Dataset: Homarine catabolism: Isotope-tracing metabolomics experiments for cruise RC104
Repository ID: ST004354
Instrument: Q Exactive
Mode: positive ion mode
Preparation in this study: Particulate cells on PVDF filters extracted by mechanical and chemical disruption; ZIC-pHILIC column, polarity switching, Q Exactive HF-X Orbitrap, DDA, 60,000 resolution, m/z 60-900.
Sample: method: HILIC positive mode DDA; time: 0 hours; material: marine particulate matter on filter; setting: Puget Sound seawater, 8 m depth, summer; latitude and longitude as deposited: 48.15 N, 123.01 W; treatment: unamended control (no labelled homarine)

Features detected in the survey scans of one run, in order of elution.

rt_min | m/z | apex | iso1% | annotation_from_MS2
5.38 | 259.1650 | 9.3e5 | 12 | C12H23N2O4+
5.45 | 304.2227 | 8.5e4 | - |
5.52 | 114.0664 | 7.6e4 | - |
5.86 | 154.0531 | 2.6e5 | 4 |
5.89 | 199.1110 | 7.5e4 | - |
6.08 | 174.0219 | 9.5e4 | 8 |
6.13 | 138.0548 | 1.6e7 | 8 |
6.13 | 94.0656 | 1.5e5 | 8 |
6.13 | 139.0519 | 5.4e4 | 10 |
6.22 | 139.0519 | 4.8e4 | 12 |
6.25 | 196.1080 | 1.4e5 | 7 |
6.25 | 245.1494 | 7.0e4 | 11 | C11H21N2O4+
6.32 | 90.0918 | 3.0e5 | 4 |
6.47 | 166.0862 | 1.8e5 | 10 |
6.47 | 120.0809 | 1.2e5 | 8 |
6.54 | 231.1337 | 4.9e4 | - |
6.59 | 174.1364 | 7.4e4 | - |
6.78 | 118.1228 | 1.3e5 | - |
6.90 | 155.0814 | 2.6e5 | 6 | C7H11N2O2+
7.00 | 137.0457 | 7.3e5 | 5 |
7.02 | 182.1036 | 9.1e4 | 9 |
7.05 | 128.9535 | 1.8e5 | - |
7.07 | 225.2072 | 5.1e4 | - | C12H25N4+
7.19 | 113.1075 | 1.6e6 | 7 | C6H13N2+
7.22 | 144.1018 | 1.1e6 | 7 |
7.22 | 212.1392 | 3.0e5 | 10 |
7.22 | 168.1494 | 7.9e4 | 9 |
7.29 | 132.1019 | 8.8e5 | 6 | C6H14NO2+
7.36 | 127.0727 | 7.5e5 | 3 |
7.36 | 184.0637 | 8.3e4 | - |
7.38 | 76.0763 | 3.3e6 | 3 |
7.38 | 285.1441 | 2.1e6 | 14 | C13H21N2O5+
7.38 | 246.1334 | 6.9e4 | 12 | C11H20NO5+
7.48 | 112.0508 | 5.2e5 | 4 |
7.50 | 157.0971 | 1.1e6 | 7 |
7.54 | 160.0967 | 1.1e5 | 9 |
7.57 | 106.0865 | 1.2e5 | 6 |
7.57 | 227.1752 | 1.1e5 | 16 |
7.59 | 162.1123 | 5.5e4 | - |
7.61 | 152.0705 | 2.1e5 | 9 |
7.66 | 186.9439 | 5.4e4 | - |
7.68 | 118.0654 | 4.7e5 | - |
7.71 | 181.0307 | 5.5e4 | - |
7.78 | 179.0047 | 6.2e4 | - |
7.78 | 257.1527 | 5.2e4 | - |
7.80 | 60.0644 | 4.7e4 | - |
7.82 | 118.0626 | 5.9e4 | - |
7.84 | 174.1124 | 7.8e4 | - | C8H16NO3+
7.84 | 118.0193 | 5.6e4 | - |
7.87 | 119.0834 | 2.6e5 | 6 |
7.87 | 204.1230 | 1.9e5 | 12 | C9H18NO4+
7.89 | 118.0863 | 6.5e7 | 6 |
7.89 | 176.1393 | 2.0e5 | 10 | C7H18N3O2+
7.89 | 117.7549 | 8.4e4 | - |
7.89 | 94.5459 | 7.2e4 | - |
7.91 | 118.4192 | 8.3e4 | - |
7.93 | 141.0657 | 5.6e5 | 8 |
7.93 | 183.0764 | 6.6e4 | - |
7.93 | 64.0165 | 6.3e4 | - |
7.95 | 133.0720 | 7.4e4 | - |
7.95 | 155.0539 | 5.4e4 | - |
7.97 | 100.0761 | 4.0e5 | - |
7.97 | 128.0707 | 3.9e5 | 7 | C6H10NO2+
7.97 | 242.1497 | 1.2e5 | 13 |
7.97 | 118.1100 | 6.5e4 | - |
7.97 | 152.0566 | 5.9e4 | - |
8.00 | 146.0811 | 4.8e5 | 5 | C6H12NO3+
8.00 | 111.0443 | 2.6e5 | 5 |
8.00 | 62.0608 | 2.4e5 | 4 |
8.00 | 191.1389 | 2.3e5 | 8 |
8.00 | 150.0583 | 9.2e4 | - |
8.12 | 198.0760 | 5.3e5 | 9 |
8.12 | 190.1073 | 2.2e5 | - | C8H16NO4+
8.14 | 120.9723 | 6.2e4 | - |
8.16 | 137.0457 | 7.4e4 | - |
8.20 | 82.0143 | 5.8e4 | - |
8.23 | 218.1386 | 5.1e4 | - |
8.25 | 118.0654 | 5.0e5 | - |
8.25 | 160.0968 | 2.8e5 | 7 |
8.35 | 82.0143 | 7.4e4 | - |
8.42 | 138.0549 | 8.8e6 | 8 |
8.47 | 122.0064 | 1.4e5 | - |
8.49 | 347.1446 | 4.6e5 | 16 |
8.49 | 373.2330 | 1.5e5 | 22 | C18H33N2O6+
8.49 | 584.4380 | 5.3e4 | 37 |
8.51 | 174.1124 | 1.0e5 | - |
8.51 | 82.0143 | 7.6e4 | - |
8.51 | 197.0083 | 6.6e4 | - |
8.54 | 301.1391 | 1.3e5 | 17 | C13H21N2O6+
8.58 | 112.0508 | 1.0e5 | - |
8.58 | 82.0143 | 7.9e4 | - |
8.61 | 175.1077 | 3.4e5 | 7 | C7H15N2O3+
8.61 | 244.0927 | 6.1e4 | - |
8.65 | 143.0814 | 7.5e6 | 7 |
8.65 | 178.1073 | 9.2e5 | 7 | C7H16NO4+
8.65 | 158.0811 | 8.1e4 | 11 |
8.67 | 97.0764 | 3.7e5 | 6 |
8.67 | 139.0501 | 8.8e4 | - |
8.72 | 118.0864 | 3.7e6 | 5 |
8.72 | 227.1752 | 6.9e4 | - |
